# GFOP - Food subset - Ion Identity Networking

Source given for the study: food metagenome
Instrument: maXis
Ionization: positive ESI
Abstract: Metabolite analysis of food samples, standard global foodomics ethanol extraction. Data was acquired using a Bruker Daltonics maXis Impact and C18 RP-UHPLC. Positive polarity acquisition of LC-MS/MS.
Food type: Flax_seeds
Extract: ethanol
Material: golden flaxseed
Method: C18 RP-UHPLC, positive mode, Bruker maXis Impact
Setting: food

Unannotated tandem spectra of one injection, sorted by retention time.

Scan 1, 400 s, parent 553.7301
155.0127[5];
313.2760[6];
363.1824[4];
454.2454[4];
469.2658[5];
482.2532[4];
496.7481[11];
503.7555[5];
510.7819[6];
521.7309[22];
522.2285[13];
524.7819[100];
525.2827[49];
525.7858[13]

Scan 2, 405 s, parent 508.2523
364.1972[4];
388.7242[3];
391.6988[3];
420.7379[4];
448.2249[10];
448.7263[3];
455.2336[4];
462.2552[6];
462.7578[4];
476.2541[100];
476.7563[70];
477.2587[20];
477.7578[4];
508.2534[7]

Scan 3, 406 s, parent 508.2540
364.1961[4];
391.6970[4];
433.7303[3];
434.2294[4];
448.2235[8];
448.7258[5];
455.2324[3];
462.2576[7];
462.7585[4];
476.2548[100];
476.7565[63];
477.2571[20];
477.7580[5];
508.2527[7]

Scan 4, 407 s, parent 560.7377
130.0664[10];
463.2200[5];
464.2133[5];
473.1991[6];
493.6969[5];
494.2042[5];
500.7029[5];
507.7178[4];
514.7427[7];
528.7380[100];
529.2403[68];
529.7410[27];
530.2410[9];
560.7354[13]

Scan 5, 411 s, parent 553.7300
130.0648[7];
449.6821[8];
466.2128[7];
486.6924[7];
487.1974[5];
507.7327[9];
508.2320[4];
521.7310[100];
522.2312[65];
522.7325[28];
523.2322[7];
523.7296[4];
546.7324[3];
553.7304[27]

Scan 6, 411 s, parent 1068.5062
245.1304[21];
392.1699[24];
392.1962[31];
550.2806[14];
578.2767[26];
579.2797[12];
677.3414[37];
678.3442[19];
808.3834[23];
824.3798[14];
921.4668[27];
922.4713[17];
1004.5057[12];
1068.5037[100]

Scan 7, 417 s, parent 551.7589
130.0653[10];
463.2189[4];
484.7216[5];
485.2229[5];
491.7301[6];
492.2325[4];
505.7621[7];
506.2617[4];
519.7604[100];
520.2619[70];
520.7644[25];
521.2598[6];
521.7370[5];
551.7585[19]

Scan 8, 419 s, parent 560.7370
130.0648[6];
456.6899[5];
457.1936[4];
473.2176[4];
493.7044[5];
494.2042[4];
514.7386[6];
515.2430[5];
528.7375[100];
529.2400[66];
529.7403[28];
530.2393[8];
530.7369[4];
560.7364[21]

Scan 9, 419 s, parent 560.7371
130.0655[5];
456.6908[5];
457.1908[3];
473.2161[5];
493.6994[6];
494.2053[4];
514.7409[7];
515.2375[5];
528.7385[100];
529.2399[69];
529.7387[25];
530.2397[8];
530.7414[4];
560.7374[24]

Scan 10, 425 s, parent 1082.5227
184.0734[18];
245.1299[21];
392.1710[30];
392.1976[40];
550.2797[18];
578.2779[42];
691.3523[34];
692.3667[21];
822.4041[29];
838.4001[21];
935.4848[27];
969.4349[22];
970.4317[17];
1082.5178[100]

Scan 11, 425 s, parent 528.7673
184.0733[5];
186.0794[2];
335.1576[2];
364.1955[3];
384.6863[3];
385.1938[2];
420.7389[3];
441.2327[2];
441.7361[2];
458.2270[2];
514.7704[8];
515.2731[5];
519.7678[2];
528.7662[100]

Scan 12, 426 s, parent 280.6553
81.0710[13];
95.0859[14];
104.1060[19];
109.1019[14];
112.9918[15];
124.9993[50];
136.9322[14];
154.9421[23];
166.0629[16];
180.9594[15];
184.0740[100];
198.9702[24];
216.9770[18];
240.0981[18]

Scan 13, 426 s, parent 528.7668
184.0734[5];
186.0762[2];
364.1987[3];
384.6976[3];
406.7102[3];
408.6949[2];
420.7362[3];
441.7461[3];
458.2295[3];
463.2169[2];
465.7361[3];
514.7709[5];
515.2691[5];
528.7679[100]

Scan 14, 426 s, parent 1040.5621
104.1082[1];
184.0728[5];
522.3542[3];
523.3575[1];
528.7695[2];
529.2732[1];
544.3342[1];
1038.5436[1];
1040.5621[100]

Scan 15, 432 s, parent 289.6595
104.1065[36];
112.9903[22];
124.9993[36];
131.0010[22];
139.0301[20];
149.0128[19];
180.9569[21];
184.0735[100];
196.9295[31];
198.9681[20];
214.9389[37];
237.9978[19];
240.0989[26];
256.0041[66]

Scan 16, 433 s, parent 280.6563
104.1075[30];
112.9890[30];
124.9985[31];
131.0017[36];
136.9310[33];
139.0333[20];
149.0120[19];
154.9423[35];
172.9532[24];
180.9581[43];
184.0738[100];
190.9626[16];
198.9666[16];
216.9782[19]

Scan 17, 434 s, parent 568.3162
412.7297[5];
441.2336[5];
448.7508[5];
497.7730[9];
498.2818[5];
554.3132[13];
568.3145[100]

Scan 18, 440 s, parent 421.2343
146.9820[41];
203.0422[7];
221.0523[17];
321.1429[53];
322.1472[15];
333.1740[9];
337.2044[7];
351.1823[33];
352.1898[11];
355.2191[6];
369.1935[28];
370.1995[5];
419.1832[96];
421.2331[100]

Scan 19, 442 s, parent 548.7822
184.0745[10];
355.1745[2];
356.1813[3];
412.7227[4];
426.7201[2];
461.2466[2];
478.2417[5];
478.7456[3];
479.2408[2];
534.7851[9];
535.2898[4];
535.7900[2];
539.7780[2];
548.7822[100]

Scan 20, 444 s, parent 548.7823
356.1817[3];
411.7165[2];
412.7228[4];
413.2245[2];
421.7013[3];
428.7098[2];
461.2507[2];
478.2436[6];
478.7437[3];
534.7851[8];
535.2867[6];
535.7878[2];
539.7765[2];
548.7825[100]

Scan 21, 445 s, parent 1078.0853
548.7828[100];
549.2843[63];
549.7848[27];
550.2852[9];
550.7822[4];
551.2818[2];
588.3188[1];
701.4039[1];
945.5273[3];
946.5308[1];
1058.6123[9];
1059.6139[7];
1060.6165[3];
1078.0851[10]

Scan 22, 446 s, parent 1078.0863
548.7826[100];
549.2841[63];
549.7849[26];
550.2845[9];
550.7829[4];
551.2811[2];
588.3187[2];
701.4030[1];
945.5245[3];
946.5314[2];
1058.6122[9];
1059.6144[6];
1060.6183[2];
1078.0872[7]

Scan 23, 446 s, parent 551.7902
356.1818[5];
412.7230[6];
413.2240[3];
421.7013[4];
422.2019[2];
478.2429[8];
478.7458[5];
534.7854[10];
535.2859[6];
535.7883[4];
548.7822[100];
549.2841[75];
549.7846[40];
550.2852[12]

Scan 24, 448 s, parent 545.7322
130.0652[11];
409.6750[3];
410.1757[1];
458.2008[2];
466.2153[4];
466.7164[4];
481.2024[3];
481.7037[2];
482.1985[1];
531.7355[6];
532.2341[5];
532.7333[2];
536.7255[2];
545.7316[100]

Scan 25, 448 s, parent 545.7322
130.0651[14];
170.0600[2];
409.6725[4];
410.1738[2];
458.2006[2];
466.2146[5];
466.7165[3];
481.2039[5];
481.7067[2];
482.2051[2];
531.7344[7];
532.2349[5];
532.7354[3];
545.7320[100]

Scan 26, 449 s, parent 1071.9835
392.2003[3];
545.7324[100];
546.2336[63];
546.7343[30];
547.2338[10];
547.7328[5];
548.2328[2];
548.7855[2];
677.3467[3];
921.4713[4];
922.4722[2];
1052.5101[5];
1053.5132[4];
1071.9844[23]

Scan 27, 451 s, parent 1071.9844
545.7343[100];
546.2355[51];
546.7358[38];
547.2424[9];
549.7861[11];
677.3525[10];
678.3409[11];
921.4807[13];
1052.5106[17];
1053.5007[12];
1054.5189[10];
1071.9702[10]

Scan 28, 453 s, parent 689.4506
184.0732[100];
185.0779[7];
539.7988[31];
540.2996[15];
558.7765[5];
689.4509[6]

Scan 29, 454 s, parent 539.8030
363.1891[2];
412.7224[5];
413.2242[4];
419.7284[3];
420.2314[2];
452.2706[2];
469.2664[5];
469.7614[3];
476.2738[3];
476.7728[2];
525.8052[6];
526.3082[5];
530.7953[2];
539.8045[100]

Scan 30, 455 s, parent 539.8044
363.1897[2];
412.7242[5];
413.2234[2];
419.7309[4];
420.2326[2];
452.2732[2];
469.2628[5];
469.7656[2];
476.2747[3];
525.8071[7];
526.3091[6];
526.8074[2];
530.7994[2];
539.8042[100]

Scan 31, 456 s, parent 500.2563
356.1813[3];
364.1972[4];
364.6977[2];
412.7241[4];
413.2263[2];
420.7379[3];
429.7183[4];
430.2183[2];
477.7461[2];
486.2589[9];
486.7601[6];
487.2596[3];
491.2506[2];
500.2561[100]

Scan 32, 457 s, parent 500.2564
356.1838[3];
364.1964[5];
412.7248[5];
413.2261[2];
420.7389[3];
429.7180[4];
430.2190[2];
436.7245[2];
477.7469[2];
486.2591[10];
486.7608[6];
487.2622[2];
491.2509[2];
500.2562[100]

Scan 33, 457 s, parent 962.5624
211.1445[29];
358.2135[100];
471.2972[69];
505.2829[35];
602.3379[70];
604.3500[35];
715.4221[77];
716.4249[32];
717.4308[30];
814.4905[80];
815.4932[38];
848.4750[38];
862.4903[35];
962.5627[84]

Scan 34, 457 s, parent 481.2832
86.0973[25];
120.0808[100];
121.0836[11];
183.1498[64];
185.1649[11];
211.1444[82];
217.1361[36];
233.1646[13];
245.1312[51];
261.1589[19];
344.1997[18];
358.2128[74];
359.2171[16];
471.2973[18]

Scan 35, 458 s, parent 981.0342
358.2136[4];
471.2971[3];
500.2564[100];
500.7581[58];
501.2588[23];
501.7584[7];
502.2541[4];
602.3377[4];
715.4199[3];
814.4904[4];
961.5587[10];
962.5615[6];
963.5647[2];
981.0344[21]

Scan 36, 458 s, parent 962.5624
211.1447[27];
344.2006[24];
358.2136[100];
471.2972[64];
505.2830[31];
602.3375[57];
604.3500[28];
715.4218[60];
716.4247[24];
814.4897[55];
815.4933[27];
848.4750[27];
862.4910[27];
962.5621[51]

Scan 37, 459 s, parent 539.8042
363.1895[2];
412.7236[5];
413.2260[2];
419.7308[3];
420.2340[2];
452.2715[2];
469.2662[5];
469.7680[3];
476.2729[2];
525.8061[8];
526.3088[6];
526.8093[2];
530.7998[2];
539.8045[100]

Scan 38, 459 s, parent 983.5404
358.2141[1];
500.2566[2];
500.7473[1];
962.5643[1];
983.5398[100]

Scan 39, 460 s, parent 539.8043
363.1886[2];
395.7318[2];
412.7238[6];
413.2239[3];
419.7316[3];
452.2722[2];
469.2655[6];
469.7663[3];
476.2722[3];
525.8068[10];
526.3079[7];
526.8109[2];
530.7993[2];
539.8044[100]

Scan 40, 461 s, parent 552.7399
130.0652[13];
184.0743[3];
416.6787[4];
417.1790[3];
473.2220[5];
473.7239[3];
482.2035[3];
488.2141[5];
488.7129[3];
538.7428[8];
539.2405[5];
539.7420[3];
543.7327[2];
552.7393[100]

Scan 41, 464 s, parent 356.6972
86.0978[18];
88.0758[14];
106.0884[15];
125.0004[15];
163.0168[33];
184.0734[30];
219.1019[24];
229.0756[52];
247.0861[100];
271.1276[19];
337.2047[65];
340.3578[67];
341.2168[16];
341.3625[19]

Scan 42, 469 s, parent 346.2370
86.0985[13];
124.1132[4];
125.0005[14];
166.0626[5];
181.0242[5];
184.0738[100];
185.0780[7]

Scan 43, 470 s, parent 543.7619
130.0650[8];
351.1606[1];
407.7022[2];
416.6794[1];
464.2375[2];
473.2228[5];
473.7218[3];
479.2324[3];
479.7392[2];
529.7624[7];
530.2643[4];
530.7672[2];
534.7570[2];
543.7614[100]

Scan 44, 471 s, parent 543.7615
130.0655[9];
363.1909[1];
407.7012[2];
456.2310[2];
464.2389[2];
473.2228[5];
473.7225[3];
479.2345[5];
479.7352[2];
529.7646[6];
530.2654[4];
530.7665[2];
534.7568[2];
543.7619[100]

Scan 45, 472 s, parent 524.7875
86.0972[20];
104.0532[11];
120.0820[53];
130.0645[21];
132.0807[10];
159.0911[100];
217.1362[65];
218.1369[12];
245.1300[88];
246.1307[12];
300.1723[11];
334.1548[10];
358.2146[14];
392.1975[42]

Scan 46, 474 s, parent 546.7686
130.0639[24];
170.0597[5];
270.3168[5];
407.7078[4];
417.1861[3];
437.2365[3];
473.2227[9];
479.2312[6];
529.7578[7];
530.2680[6];
543.7624[100];
544.2621[77];
544.7671[42];
545.2642[8]

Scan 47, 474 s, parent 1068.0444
543.7601[92];
544.2441[82];
544.7613[67];
1049.5718[64];
1064.6282[100]

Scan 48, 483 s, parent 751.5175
184.0730[4];
751.5175[100]

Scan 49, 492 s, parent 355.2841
247.0839[5];
317.1797[24];
318.1874[4];
335.1888[28];
338.3804[4];
355.2821[100]

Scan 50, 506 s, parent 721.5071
184.0746[15];
313.2734[4];
721.5072[100]

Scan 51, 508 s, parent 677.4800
184.0723[14];
231.1451[4];
350.2623[21];
350.7589[5];
353.2673[6];
677.4796[100]

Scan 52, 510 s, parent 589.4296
411.2698[1];
411.3623[92];
412.3660[23];
413.3687[2];
429.3734[3];
430.3767[2];
558.0185[1];
587.5482[1];
589.4285[100]

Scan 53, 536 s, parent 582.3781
88.0403[11];
98.9834[6];
109.1000[5];
155.0094[10];
173.0206[11];
397.3672[100];
398.3721[21];
399.3745[5];
410.3632[9];
558.0157[11];
579.3690[6]

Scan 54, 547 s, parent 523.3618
149.0964[4];
184.0734[10];
211.0931[6];
313.2745[10];
365.1055[5];
381.3387[4];
521.3481[29];
523.3601[100]

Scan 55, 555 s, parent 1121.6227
335.2573[3];
843.4223[2];
844.3911[2];
1121.6250[100]

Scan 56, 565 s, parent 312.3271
88.0768[12];
242.2872[1];
312.3265[100]

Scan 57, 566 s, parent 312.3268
88.0749[10];
310.3154[3];
312.3268[100]

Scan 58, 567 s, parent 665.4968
262.2525[4];
313.2766[2];
353.2269[7];
409.2524[3];
622.0359[2];
663.4883[3];
665.4984[100]

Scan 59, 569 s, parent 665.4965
353.2281[5];
597.4125[13];
598.4167[7];
619.3979[5];
622.0363[4];
663.4830[11];
665.5000[100]

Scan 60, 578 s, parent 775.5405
133.1016[2];
135.1191[2];
159.1170[3];
184.0738[100];
185.0754[6];
261.2230[7];
333.2448[2];
335.2588[28];
336.2607[6];
337.2735[3];
595.4717[3];
613.4851[3];
756.5543[11];
757.5578[4]

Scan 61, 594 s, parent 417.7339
86.0977[29];
125.0001[46];
130.9984[17];
163.0165[43];
167.0006[18];
169.0152[16];
174.9896[16];
176.9879[18];
181.0281[20];
184.0740[100];
185.0135[18];
189.0074[35];
225.0440[20];
332.1552[14]

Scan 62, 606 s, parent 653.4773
95.0875[1];
109.0975[1];
319.2259[9];
320.2276[1];
335.2595[4];
336.2666[1];
339.2900[1];
375.2510[5];
376.2550[2];
650.4720[1];
651.4667[1];
653.4768[100]

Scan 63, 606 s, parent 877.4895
184.0746[2];
283.0193[100];
284.0216[5];
285.0235[2];
437.2085[1];
595.4769[15];
596.4811[4];
597.4849[6];
617.4532[7];
618.4624[2];
874.6158[2];
875.5939[3];
875.7158[1];
877.4825[26]

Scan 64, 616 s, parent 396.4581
379.3122[5];
396.4589[100]

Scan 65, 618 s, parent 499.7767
85.0298[6];
95.0871[5];
185.0163[5];
189.0053[11];
263.2401[5];
337.1671[5];
337.2790[7];
423.2548[6];
496.5027[6];
496.5734[100];
497.5817[20]

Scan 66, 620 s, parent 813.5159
184.0746[4];
335.2600[1];
336.2612[1];
337.2751[1];
389.2524[1];
505.2784[1];
533.2733[11];
534.2778[2];
535.2888[7];
536.2945[2];
637.4824[4];
638.4858[2];
679.4694[1];
813.5162[100]

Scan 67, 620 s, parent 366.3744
83.0829[8];
97.1004[14];
100.0746[9];
121.1031[14];
135.1160[8];
144.1400[100];
149.1353[11];
163.1498[9];
256.2672[8];
349.3534[13];
364.3610[10];
366.3727[12]

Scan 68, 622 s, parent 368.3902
144.1387[17];
284.2938[6];
366.3721[5];
368.3917[100]

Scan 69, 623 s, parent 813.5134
99.0813[11];
157.1223[17];
184.0741[100];
185.0762[12];
273.1920[9];
673.6196[9];
813.5172[78]

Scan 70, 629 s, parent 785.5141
121.1012[4];
133.1013[4];
184.0745[76];
185.0767[5];
335.2561[4];
348.2548[4];
417.2450[4];
475.2899[5];
591.3783[3];
597.4905[37];
598.4914[26];
599.4955[4];
782.4738[4];
785.5172[100]

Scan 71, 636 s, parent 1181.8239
146.9824[9];
184.0746[100];
185.0775[7];
597.4890[4];
619.4711[10];
620.4769[5];
743.4681[15];
744.4728[7];
780.5579[47];
781.5599[22];
782.5675[5];
802.5403[63];
803.5433[29];
804.5471[7]

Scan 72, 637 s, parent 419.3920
85.1013[4];
86.0976[9];
107.0486[3];
123.0478[4];
125.0004[5];
125.0611[45];
126.0637[4];
163.0158[10];
174.9898[3];
184.0756[18];
189.0052[6];
191.0053[3];
225.0459[4];
419.3912[100]

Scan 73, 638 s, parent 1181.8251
146.9831[8];
184.0744[100];
185.0787[6];
597.4915[3];
619.4724[13];
620.4816[6];
743.4676[18];
744.4707[8];
780.5590[44];
781.5623[22];
782.5635[7];
802.5405[68];
803.5436[32];
804.5471[9]

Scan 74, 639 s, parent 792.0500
146.9832[14];
184.0746[100];
185.0803[7];
337.2766[19];
533.2752[6];
597.4871[5];
617.5199[14];
618.5236[6];
619.4774[12];
743.4574[10];
744.4737[6];
780.5588[13];
789.5168[69];
790.5227[41]

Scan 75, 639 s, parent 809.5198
146.9846[12];
184.0742[67];
337.2733[17];
363.9880[12];
500.3167[83];
501.3202[21];
502.3322[100];
503.3352[31];
518.2175[14];
520.2289[22];
597.4927[36];
598.4933[14];
746.4755[11];
805.5530[13]

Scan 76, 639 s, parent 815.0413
162.9554[14];
184.0750[100];
185.0797[5];
337.2781[9];
338.2783[5];
417.2545[5];
535.2868[18];
536.2913[9];
537.2995[6];
639.5022[14];
759.4505[11];
780.5621[8];
812.5222[5];
815.0404[83]

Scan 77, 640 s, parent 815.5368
162.9584[6];
184.0743[52];
185.0784[3];
417.2521[3];
475.2878[3];
535.2917[7];
597.4658[2];
649.4200[2];
759.4437[5];
815.5340[100]

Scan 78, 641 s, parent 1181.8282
146.9830[8];
184.0751[100];
185.0778[6];
597.4932[4];
619.4727[14];
620.4766[6];
743.4688[19];
744.4672[6];
780.5574[48];
781.5615[22];
782.5641[6];
802.5396[68];
803.5433[35];
804.5484[9]

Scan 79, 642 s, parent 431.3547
137.0602[12];
151.0753[27];
152.0812[12];
165.0558[30];
165.0932[36];
167.0715[100];
177.0930[13];
179.0701[11];
179.1115[9];
193.0849[14];
207.1037[13];
221.1157[10];
429.3197[8];
431.3559[18]

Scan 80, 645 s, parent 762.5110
120.9665[34];
164.0099[92];
182.0208[5];
184.0744[23];
439.2246[12];
599.5060[41];
600.5107[26];
621.4893[75];
622.4948[36];
623.4911[6];
719.4677[55];
720.4684[21];
721.4778[7];
762.5096[100]

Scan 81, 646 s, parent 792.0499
146.9810[6];
184.0747[100];
185.0773[6];
337.1672[6];
381.0123[5];
473.1666[12];
475.1612[9];
502.3212[4];
599.5150[11];
600.5051[8];
619.4749[6];
743.4558[6];
780.5620[16];
781.5634[6]

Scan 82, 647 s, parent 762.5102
120.9675[35];
164.0097[94];
184.0756[19];
263.2410[5];
439.2253[10];
599.5073[53];
600.5103[24];
601.5179[6];
621.4900[82];
622.4937[42];
623.4963[10];
719.4675[57];
720.4717[23];
762.5095[100]

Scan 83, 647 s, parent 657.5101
319.2244[13];
375.2508[8];
655.4875[9];
657.5115[100]

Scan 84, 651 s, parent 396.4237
172.1714[12];
174.9908[1];
200.2029[3];
228.2340[1];
256.2659[2];
284.2981[3];
396.4229[100]

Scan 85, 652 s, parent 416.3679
122.0735[2];
123.0822[3];
135.0819[2];
150.0688[20];
151.0761[100];
152.0813[16];
153.0840[2];
163.0763[2];
164.0834[3];
177.0932[7];
191.1082[22];
192.1104[3];
205.1225[3];
416.3681[34]

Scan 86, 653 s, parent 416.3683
122.0732[1];
123.0813[3];
135.0821[1];
150.0689[17];
151.0764[100];
152.0816[15];
153.0864[1];
163.0768[1];
164.0843[3];
177.0923[6];
191.1085[17];
192.1126[3];
205.1235[3];
416.3688[22]

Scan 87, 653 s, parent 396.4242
88.0769[1];
144.1404[17];
284.2932[2];
293.9807[1];
379.3150[1];
396.4241[100]

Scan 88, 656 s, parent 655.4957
317.2133[12];
373.2390[5];
653.3887[4];
653.5236[5];
655.4949[100]

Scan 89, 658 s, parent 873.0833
87.0447[5];
184.0746[6];
200.1222[6];
417.2499[3];
475.2825[3];
533.3340[3];
591.3793[5];
649.4273[4];
650.4229[4];
707.4601[4];
765.5026[3];
802.5375[7];
803.5453[4];
873.0851[100]

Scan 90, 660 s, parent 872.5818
115.0755[4];
184.0747[5];
533.3362[4];
619.4744[4];
743.4677[7];
802.5441[14];
803.5434[6];
870.1016[5];
870.6062[4];
872.5798[100]

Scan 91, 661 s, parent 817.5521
184.0747[13];
535.2933[9];
537.3059[10];
538.3049[3];
573.4907[5];
641.5138[7];
759.4423[3];
814.5436[8];
815.0464[8];
815.5458[11];
815.5934[5];
817.5519[100]
